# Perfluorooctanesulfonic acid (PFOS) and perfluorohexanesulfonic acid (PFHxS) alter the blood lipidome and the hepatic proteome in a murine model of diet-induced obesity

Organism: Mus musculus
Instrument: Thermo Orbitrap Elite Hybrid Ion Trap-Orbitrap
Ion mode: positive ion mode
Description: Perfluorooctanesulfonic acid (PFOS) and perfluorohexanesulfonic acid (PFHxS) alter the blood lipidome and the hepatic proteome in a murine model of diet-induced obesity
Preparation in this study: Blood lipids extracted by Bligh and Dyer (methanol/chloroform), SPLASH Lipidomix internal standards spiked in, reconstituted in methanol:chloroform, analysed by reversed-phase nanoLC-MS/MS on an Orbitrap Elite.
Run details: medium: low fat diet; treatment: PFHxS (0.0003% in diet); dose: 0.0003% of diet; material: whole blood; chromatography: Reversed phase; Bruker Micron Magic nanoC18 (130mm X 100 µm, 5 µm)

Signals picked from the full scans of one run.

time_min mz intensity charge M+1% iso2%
13.51 923.816 1.4e3 - - -
13.66 1189.749 8.2e2 - - -
13.66 449.121 7.0e2 - - -
13.76 923.756 6.6e2 - - -
13.86 1008.793 1.0e3 - - -
13.90 443.141 7.5e2 - - -
13.94 724.831 7.8e2 - - -
13.98 1053.774 8.8e2 - - -
13.98 360.032 6.8e2 - - -
14.05 430.888 9.3e3 - - -
14.05 432.885 7.4e3 - - -
14.05 428.891 4.7e3 - - -
14.05 434.883 3.6e3 - - -
14.05 452.870 2.6e3 - - -
14.05 454.867 2.2e3 - - -
14.05 450.873 1.3e3 - - -
14.18 685.845 7.0e2 - - -
14.28 968.796 1.2e3 - - -
14.28 394.083 6.5e2 - - -
14.30 702.803 7.0e2 - - -
14.33 651.805 6.7e2 - - -
14.35 566.812 7.5e2 - - -
14.40 430.888 6.5e3 - - -
14.40 432.885 5.1e3 - - -
14.40 428.891 3.3e3 - - -
14.40 434.882 2.5e3 - - -
14.40 452.870 2.1e3 - - -
14.40 454.867 1.7e3 - - -
14.49 362.025 6.4e2 - - -
14.56 392.288 7.9e2 - - -
14.56 815.214 6.8e2 - - -
14.59 481.834 6.7e2 - - -
14.64 418.995 7.4e2 - - -
14.66 393.298 2.9e3 1 27 -
14.69 407.096 7.4e2 - - -
14.75 527.069 6.9e2 - - -
14.82 391.284 1.3e3 - - -
14.91 654.125 6.3e2 - - -
15.17 452.870 7.7e2 - - -
15.23 594.852 7.2e2 - - -
15.28 670.174 7.1e2 - - -
15.31 742.196 8.9e2 - - -
15.31 760.822 7.4e2 - - -
15.31 481.834 6.6e2 - - -
15.44 616.140 6.7e2 - - -
15.53 371.316 1.5e3 - - -
15.53 356.073 1.5e3 - - -
15.62 565.071 9.3e2 - - -
15.71 481.834 8.3e2 - - -
15.74 356.073 1.5e3 - - -
15.74 566.828 9.2e2 - - -
15.76 594.852 8.4e2 - - -
15.76 743.194 7.8e2 - - -
15.76 685.844 7.7e2 - - -
15.79 464.894 7.8e2 - - -
15.79 527.069 6.3e2 - - -
15.86 430.888 4.0e3 - - -
15.86 432.885 3.3e3 - - -
15.86 454.867 7.2e2 - - -
15.88 651.806 7.1e2 - - -
15.91 428.891 1.9e3 - - -
15.91 434.882 1.3e3 - - -
15.91 1104.771 7.5e2 - - -
15.97 393.297 3.4e3 1 29 -
15.97 441.298 1.0e3 - - -
15.97 392.288 8.5e2 - - -
15.99 596.132 8.2e2 - - -
16.04 452.870 1.5e3 - - -
16.11 443.141 7.8e2 - - -
16.20 425.288 6.6e2 - - -
16.20 418.033 6.3e2 - - -
16.31 451.122 8.0e2 - - -
16.42 507.102 1.0e3 - - -
16.46 430.888 4.3e3 - - -
16.46 432.885 3.6e3 - - -
16.46 428.891 2.6e3 - - -
16.46 434.882 1.7e3 - - -
16.46 452.870 1.5e3 - - -
16.46 454.867 1.2e3 - - -
16.46 450.873 6.7e2 - - -
16.53 424.306 6.6e2 - - -
16.65 1110.788 6.6e2 - - -
16.74 540.160 6.8e2 - - -
16.76 470.099 6.9e2 - - -
16.86 391.284 1.3e3 - - -
17.04 393.298 2.9e3 - - -
17.04 371.316 1.6e3 - - -
17.15 389.178 3.2e3 1 15 -
17.15 436.870 7.5e2 - - -
17.18 367.196 9.5e2 - - -
17.22 465.143 8.6e2 - - -
17.24 357.073 6.8e2 - - -
17.36 430.914 3.1e3 1 12 -
17.36 424.897 9.9e2 - - -
17.39 392.288 8.4e2 - - -
17.39 703.808 6.9e2 - - -
17.39 670.174 6.4e2 - - -
17.44 350.187 1.2e3 - - -
17.46 521.118 6.4e2 - - -
17.50 418.033 6.8e2 - - -
17.52 428.891 1.9e3 - - -
17.55 454.867 7.4e2 - - -
17.57 369.122 8.6e2 - - -
17.62 393.210 2.2e3 - - -
17.64 582.103 6.4e2 - - -
17.80 363.163 1.2e3 - - -
17.80 594.852 8.4e2 - - -
17.89 566.828 7.4e2 - - -
18.00 601.088 7.3e2 - - -
18.12 432.885 3.9e3 - - -
18.17 454.867 1.2e3 - - -
18.19 418.033 6.6e2 - - -
18.22 428.891 2.4e3 - - -
18.22 434.882 1.6e3 - - -
18.22 452.870 1.1e3 - - -
18.30 433.204 8.2e3 1 20 -
18.30 411.223 3.1e3 1 24 -
18.30 428.249 1.5e3 - - -
18.30 1059.791 7.8e2 - - -
18.35 702.863 1.9e3 - - -
18.45 393.209 6.4e3 1 19 -
18.45 394.301 1.0e3 - - -
18.45 618.830 8.7e2 - - -
18.45 702.803 6.4e2 - - -
18.48 371.228 5.4e3 1 17 -
18.48 388.254 4.1e3 1 22 -
18.61 579.169 1.0e3 - - -
18.61 601.088 7.4e2 - - -
18.64 696.846 2.8e3 1 19 -
18.64 838.838 2.0e3 - - -
18.64 872.818 1.2e3 - - -
18.64 557.187 6.6e2 - - -
18.67 533.191 8.4e2 - - -
18.69 566.888 2.2e3 - - -
18.69 1110.789 6.4e2 - - -
18.71 845.800 6.5e2 - - -
18.71 418.995 6.4e2 - - -
18.74 393.298 3.2e3 - - -
18.74 371.315 1.5e3 - - -
18.78 392.288 7.3e2 - - -
18.78 373.105 6.6e2 - - -
18.80 550.217 7.2e2 - - -
18.80 673.833 6.9e2 - - -
18.83 402.233 9.5e2 - - -
18.83 689.158 6.9e2 - - -
18.88 407.189 1.1e3 - - -
18.88 580.124 6.7e2 - - -
18.93 654.125 6.9e2 - - -
18.93 450.873 6.4e2 - - -
18.95 433.204 1.7e3 1 20 -
18.95 411.223 9.0e2 - - -
18.97 832.821 1.7e3 - - -
19.03 645.849 2.4e3 - - -
19.06 376.899 9.5e2 - - -
19.06 724.831 8.6e2 - - -
19.06 566.812 7.0e2 - - -
19.08 369.122 6.9e2 - - -
19.11 815.214 6.3e2 - - -
19.13 787.780 6.4e2 - - -
19.15 464.894 9.0e2 - - -
19.18 430.888 4.8e3 - - -
19.18 432.885 3.7e3 - - -
19.18 428.891 2.4e3 - - -
19.18 452.870 1.7e3 - - -
19.18 434.882 1.6e3 - - -
19.18 454.867 1.5e3 - - -
19.18 450.873 1.3e3 - - -
19.18 394.083 6.3e2 - - -
19.22 455.249 8.9e3 1 20 -
19.22 472.275 6.4e3 1 22 -
19.25 1008.793 6.6e2 - - -
19.25 1002.776 6.5e2 - - -
19.35 431.092 1.0e3 - - -
19.38 432.280 9.0e3 1 18 -
19.38 437.236 8.9e3 1 20 -
19.38 415.254 8.1e3 1 21 -
19.38 566.828 6.8e2 - - -
19.38 760.822 6.6e2 - - -
19.41 781.824 2.1e3 - - -
19.41 537.858 9.5e2 - - -
19.41 399.127 6.3e2 - - -
19.44 377.145 8.4e2 - - -
19.51 623.195 1.3e3 - - -
19.51 601.214 1.2e3 - - -
19.55 596.258 1.5e3 - - -
19.57 448.122 7.7e2 - - -
19.57 815.214 6.9e2 - - -
19.62 583.201 7.0e2 - - -
19.67 920.858 1.2e3 - - -
19.67 556.264 8.4e2 - - -
19.69 430.888 4.8e3 - - -
19.69 432.885 3.2e3 - - -
19.69 428.891 2.5e3 - - -
19.69 434.882 1.6e3 - - -
19.74 1110.788 6.5e2 - - -
19.77 446.260 9.5e2 - - -
19.77 451.215 8.7e2 - - -
19.88 477.231 2.7e3 1 25 -
19.88 455.249 1.6e3 - - -
19.90 472.275 9.9e2 - - -
19.90 658.827 7.6e2 - - -
20.12 724.831 7.1e2 - - -
20.20 481.262 1.3e4 1 18 -
20.20 459.280 1.2e4 1 20 -
20.25 521.118 6.6e2 - - -
20.28 509.874 1.3e3 - - -
20.33 640.284 2.5e3 1 28 -
20.33 452.881 2.0e3 1 27 -
20.33 645.240 1.6e3 1 36 -
20.33 662.266 1.1e3 - - -
20.33 567.289 6.8e2 - - -
20.33 419.316 6.6e2 - - -
20.36 667.222 2.0e3 1 34 -
20.36 653.143 6.4e2 - - -
20.38 669.173 1.5e3 - - -
20.38 742.196 1.3e3 1 46 -
20.38 623.258 9.8e2 - - -
20.38 689.158 6.3e2 - - -
20.40 582.103 7.0e2 - - -
20.43 616.140 8.4e2 - - -
20.43 583.263 7.3e2 - - -
20.45 600.289 1.6e3 - - -
20.48 600.869 1.1e3 - - -
20.50 425.287 1.0e3 - - -
20.50 605.245 7.4e2 - - -
20.55 418.995 7.6e2 - - -
20.58 490.286 1.6e3 - - -
20.58 394.301 8.9e2 - - -
20.58 495.241 8.6e2 - - -
20.58 614.179 8.1e2 - - -
20.58 473.259 6.9e2 - - -
20.61 428.891 1.8e3 - - -
20.61 452.870 1.0e3 - - -
20.61 454.867 8.6e2 - - -
20.65 430.888 4.6e3 - - -
20.65 425.214 7.0e2 - - -
20.68 521.257 4.0e3 1 24 -
20.68 516.301 2.9e3 1 31 -
20.68 381.022 1.7e3 - - -
20.68 403.004 6.8e2 - - -
20.72 499.275 3.3e3 1 29 -
20.72 376.259 7.0e2 - - -
20.72 590.945 6.4e2 - - -
20.74 670.174 6.7e2 - - -
20.77 581.257 1.2e3 - - -
20.81 355.085 2.4e3 1 19 -
20.81 369.122 7.8e2 - - -
20.85 815.214 6.8e2 - - -
20.94 673.834 6.7e2 - - -
20.97 391.284 1.2e3 - - -
20.97 618.830 7.4e2 - - -
20.99 711.248 1.3e3 - - -
21.02 684.311 3.2e3 1 26 -
21.02 689.266 1.7e3 - - -
21.02 667.284 1.1e3 - - -
21.04 736.843 1.6e3 - - -
21.04 706.293 1.3e3 - - -
21.04 917.799 1.3e3 - - -
21.04 701.337 1.1e3 - - -
21.04 866.802 8.6e2 - - -
21.08 754.805 6.4e2 - - -
21.13 1008.793 6.4e2 - - -
21.15 644.316 1.8e3 - - -
21.15 627.289 7.6e2 - - -
21.18 667.222 6.6e2 - - -
21.25 640.285 6.9e2 - - -
21.29 534.312 1.3e3 - - -
21.29 539.267 9.3e2 - - -
21.35 787.841 2.3e3 - - -
21.35 624.380 7.0e2 - - -
21.35 1189.748 6.6e2 - - -
21.38 560.328 5.0e3 1 26 -
21.38 565.283 4.9e3 1 31 -
21.38 685.845 8.1e2 - - -
21.40 543.301 6.0e3 1 29 -
21.40 453.343 1.1e3 - - -
21.42 560.871 3.0e3 - - -
21.42 625.283 1.2e3 - - -
21.42 477.230 7.3e2 - - -
21.45 464.894 1.1e3 - - -
21.57 475.003 6.7e2 - - -
21.61 452.870 2.0e3 - - -
21.61 434.882 2.0e3 - - -
21.61 454.867 2.0e3 - - -
21.61 673.833 7.2e2 - - -
21.66 393.297 3.7e3 - - -
21.66 728.337 2.3e3 1 39 -
21.66 371.316 1.2e3 - - -
21.66 711.310 8.9e2 - - -
21.66 703.808 8.6e2 - - -
21.70 750.319 1.0e3 - - -
21.70 733.293 1.0e3 - - -
21.70 405.210 7.1e2 - - -
21.76 469.081 6.9e2 - - -
21.76 617.137 6.6e2 - - -
21.79 362.025 7.5e2 - - -
21.81 465.143 1.1e3 - - -
21.81 688.342 1.0e3 - - -
21.87 561.312 9.7e2 - - -
21.87 798.470 6.8e2 - - -
21.87 381.022 6.8e2 - - -
21.90 515.891 2.1e3 - - -
21.90 578.338 1.7e3 1 28 -
21.90 391.225 7.8e2 - - -
21.90 668.407 7.6e2 - - -
21.90 654.125 7.3e2 - - -
21.90 392.288 7.3e2 - - -
21.92 418.033 7.7e2 - - -
21.96 581.102 1.8e3 - - -
22.00 587.327 1.1e4 1 28 -
22.00 577.126 6.2e3 - - -
22.00 499.275 4.7e3 1 17 -
22.00 521.257 4.5e3 1 27 -
22.00 455.249 2.2e3 - - -
22.00 477.231 1.9e3 - - -
22.00 566.286 1.5e3 - - -
22.00 669.310 1.4e3 - - -
22.00 565.071 1.0e3 - - -
22.00 540.160 9.5e2 - - -
22.00 675.922 7.8e2 - - -
22.00 624.236 7.8e2 - - -
22.00 726.920 7.6e2 - - -
22.00 601.088 7.0e2 - - -
22.00 357.167 6.4e2 - - -
22.04 593.158 1.2e4 1 45 -
22.04 604.354 1.1e4 1 29 5
22.04 609.309 8.3e3 1 34 -
22.04 356.073 1.7e3 1 39 -
22.04 596.155 1.5e3 - - -
22.04 564.074 1.3e3 - - -
22.04 550.217 8.9e2 - - -
22.04 417.210 8.3e2 - - -
22.04 435.220 7.6e2 - - -
22.04 418.995 7.0e2 - - -
22.04 459.172 7.0e2 - - -
22.09 613.340 1.3e4 1 29 7
22.09 355.085 5.0e3 1 17 17
22.09 579.106 5.0e3 - - -
22.09 449.114 2.0e3 - - -
22.09 414.270 1.8e3 - - -
22.09 441.298 1.1e3 - - -
22.09 596.132 1.0e3 - - -
22.09 590.945 1.0e3 - - -
22.09 525.288 9.7e2 - - -
22.09 616.140 9.4e2 - - -
22.09 394.301 9.2e2 - - -
22.09 481.262 9.0e2 - - -
22.09 652.145 8.8e2 - - -
22.09 485.043 8.8e2 - - -
22.09 454.970 8.0e2 - - -
22.09 582.103 7.1e2 - - -
22.09 373.105 7.1e2 - - -
22.09 653.143 6.6e2 - - -
22.15 447.123 2.7e3 - - -
22.15 741.195 1.5e3 - - -
22.15 507.084 9.5e2 - - -
22.15 459.280 8.5e2 - - -
22.15 503.306 7.6e2 - - -
22.15 655.122 7.4e2 - - -
22.17 358.066 9.3e2 - - -
22.17 614.179 8.8e2 - - -
22.17 589.845 7.3e2 - - -
22.20 595.154 3.5e3 - - -
22.20 433.082 9.9e2 - - -
22.20 507.101 9.1e2 - - -
22.20 633.370 6.5e2 - - -
22.22 539.948 6.7e2 - - -
22.25 430.888 6.3e3 1 8 88
22.25 428.891 3.2e3 - - -
22.25 452.870 2.1e3 - - -
22.25 434.882 2.1e3 - - -
22.25 454.867 2.0e3 - - -
22.25 379.916 1.0e3 - - -
22.25 450.873 9.8e2 - - -
22.27 730.827 1.3e3 - - -
22.27 413.238 1.2e3 2 46 -
22.27 357.049 1.0e3 - - -
22.30 772.363 1.0e3 - - -
22.30 449.121 7.3e2 - - -
22.30 821.820 7.3e2 - - -
22.30 580.124 6.4e2 - - -
22.33 413.077 1.4e3 - - -
22.33 424.229 6.8e2 - - -
22.39 842.496 8.0e2 - - -
22.39 738.439 6.3e2 - - -
22.44 622.365 1.4e3 - - -
22.44 368.720 7.0e2 - - -
22.48 360.175 1.4e3 - - -
22.52 543.301 5.9e3 1 25 -
22.52 565.283 4.9e3 1 30 -
22.52 499.275 3.8e3 1 28 -
22.52 521.257 3.2e3 1 30 -
22.52 455.249 1.5e3 - - -
22.52 560.328 1.1e3 - - -
22.52 713.336 9.6e2 - - -
22.52 357.698 9.5e2 - - -
22.52 516.302 8.5e2 - - -
22.54 357.167 1.3e3 - - -
22.56 648.380 8.5e3 1 27 9
22.56 632.357 2.0e3 - - -
